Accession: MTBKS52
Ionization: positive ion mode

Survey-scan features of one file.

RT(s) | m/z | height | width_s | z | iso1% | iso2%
55 | 120.072 | 3.7e1 | 5 | - | - | -
55 | 324.044 | 7.4e1 | 3 | - | - | -
55 | 462.159 | 6.3e1 | 4 | - | - | -
56 | 667.118 | 7.3e1 | 2 | - | - | -
56 | 1749.388 | 5.8e1 | 2 | - | - | -
56 | 448.144 | 5.3e1 | 4 | - | - | -
56 | 1189.324 | 5.2e1 | 3 | - | - | -
56 | 115.044 | 2.4e1 | 3 | - | - | -
56 | 332.123 | 7.3e1 | 3 | - | - | -
56 | 174.075 | 7.1e1 | 2 | - | - | -
56 | 1067.222 | 6.6e1 | 3 | - | - | -
56 | 152.057 | 6.2e1 | 3 | - | - | -
56 | 805.129 | 6.1e1 | 5 | - | - | -
56 | 146.093 | 6.0e1 | 2 | - | - | -
56 | 485.090 | 6.0e1 | 3 | - | - | -
56 | 739.108 | 5.0e1 | 3 | - | - | -
57 | 396.019 | 4.2e1 | 6 | - | - | -
57 | 515.097 | 3.3e1 | 3 | - | - | -
58 | 500.994 | 5.6e1 | 3 | - | - | -
58 | 210.942 | 3.0e1 | 6 | - | - | -
59 | 219.025 | 2.8e1 | 8 | - | - | -
59 | 169.013 | 4.0e1 | 5 | - | - | -
59 | 494.982 | 3.7e1 | 5 | - | - | -
59 | 174.891 | 3.1e1 | 6 | - | - | -
59 | 318.890 | 2.3e1 | 2 | - | - | -
59 | 416.853 | 1.7e1 | 3 | - | - | -
59 | 116.037 | 1.6e1 | 5 | - | - | -
60 | 222.941 | 2.8e1 | 3 | - | - | -
60 | 994.973 | 2.4e1 | 6 | - | - | -
60 | 1086.977 | 1.4e1 | 5 | - | - | -
61 | 105.116 | 1.7e1 | 13 | - | - | -
61 | 475.147 | 3.4e1 | 3 | - | - | -
61 | 106.057 | 1.5e1 | 3 | - | - | -
62 | 171.018 | 1.7e1 | 4 | - | - | -
62 | 463.047 | 3.5e1 | 10 | - | - | -
62 | 184.075 | 2.6e1 | 3 | - | - | -
62 | 738.099 | 1.5e1 | 3 | - | - | -
63 | 494.989 | 3.8e1 | 15 | - | - | -
64 | 138.059 | 2.6e1 | 14 | - | - | -
64 | 335.062 | 2.3e1 | 5 | - | - | -
65 | 293.046 | 2.4e1 | 4 | - | - | -
65 | 384.058 | 2.3e1 | 3 | - | - | -
65 | 145.052 | 1.5e1 | 7 | - | - | -
67 | 277.023 | 3.6e1 | 3 | - | - | -
67 | 116.042 | 1.6e1 | 11 | - | - | -
67 | 175.116 | 1.3e1 | 5 | - | - | -
69 | 123.047 | 2.7e1 | 10 | - | - | -
69 | 321.951 | 2.2e1 | 4 | - | - | -
69 | 174.891 | 1.3e1 | 4 | - | - | -
70 | 205.946 | 1.9e1 | 2 | - | - | -
72 | 157.011 | 2.4e1 | 5 | - | - | -
72 | 230.988 | 2.9e1 | 5 | - | - | -
72 | 150.061 | 1.8e1 | 4 | - | - | -
72 | 189.036 | 1.7e1 | 4 | - | - | -
73 | 130.971 | 1.4e1 | 5 | - | - | -
73 | 111.012 | 1.4e1 | 2 | - | - | -
73 | 165.056 | 2.7e1 | 6 | - | - | -
73 | 113.971 | 1.8e1 | 8 | - | - | -
74 | 325.033 | 6.6e1 | 4 | - | - | -
74 | 362.987 | 5.1e1 | 3 | - | - | -
74 | 128.954 | 1.9e1 | 8 | - | - | -
74 | 261.038 | 1.9e1 | 5 | - | - | -
74 | 184.071 | 1.4e1 | 6 | - | - | -
75 | 277.009 | 1.8e1 | 6 | - | - | -
75 | 130.974 | 1.5e1 | 4 | - | - | -
76 | 133.062 | 3.1e1 | 10 | - | - | -
77 | 123.053 | 2.6e1 | 7 | - | - | -
77 | 127.043 | 2.0e1 | 14 | - | - | -
78 | 514.093 | 5.9e1 | 3 | - | - | -
78 | 338.084 | 2.2e1 | 5 | - | - | -
79 | 152.058 | 5.5e1 | 3 | - | - | -
79 | 460.185 | 4.2e1 | 6 | - | - | -
80 | 161.093 | 6.2e1 | 3 | - | - | -
80 | 277.018 | 6.1e1 | 5 | - | - | -
80 | 386.012 | 4.8e1 | 3 | - | - | -
80 | 112.054 | 3.9e1 | 2 | - | - | -
80 | 261.046 | 2.9e1 | 6 | - | - | -
80 | 136.065 | 6.5e1 | 3 | - | - | -
80 | 544.052 | 1.5e1 | 5 | - | - | -
81 | 408.993 | 2.1e1 | 2 | - | - | -
82 | 263.009 | 3.2e1 | 5 | - | - | -
82 | 157.016 | 3.1e1 | 3 | - | - | -
82 | 263.950 | 2.2e1 | 6 | - | - | -
82 | 152.055 | 1.9e1 | 5 | - | - | -
83 | 230.989 | 4.2e1 | 4 | - | - | -
83 | 437.950 | 3.3e1 | 4 | - | - | -
84 | 419.939 | 4.7e1 | 5 | - | - | -
84 | 191.025 | 1.8e1 | 3 | - | - | -
85 | 166.057 | 1.7e1 | 7 | - | - | -
85 | 453.937 | 2.1e1 | 5 | - | - | -
86 | 104.060 | 5.2e1 | 6 | - | - | -
86 | 419.943 | 4.8e1 | 3 | - | - | -
86 | 157.018 | 2.8e1 | 5 | - | - | -
86 | 145.016 | 2.3e1 | 4 | - | - | -
86 | 111.010 | 1.9e1 | 5 | - | - | -
86 | 130.975 | 1.4e1 | 8 | - | - | -
87 | 104.056 | 4.2e1 | 5 | - | - | -
87 | 141.963 | 2.4e1 | 10 | - | - | -
88 | 432.946 | 1.5e1 | 5 | - | - | -
89 | 320.138 | 3.7e1 | 3 | - | - | -
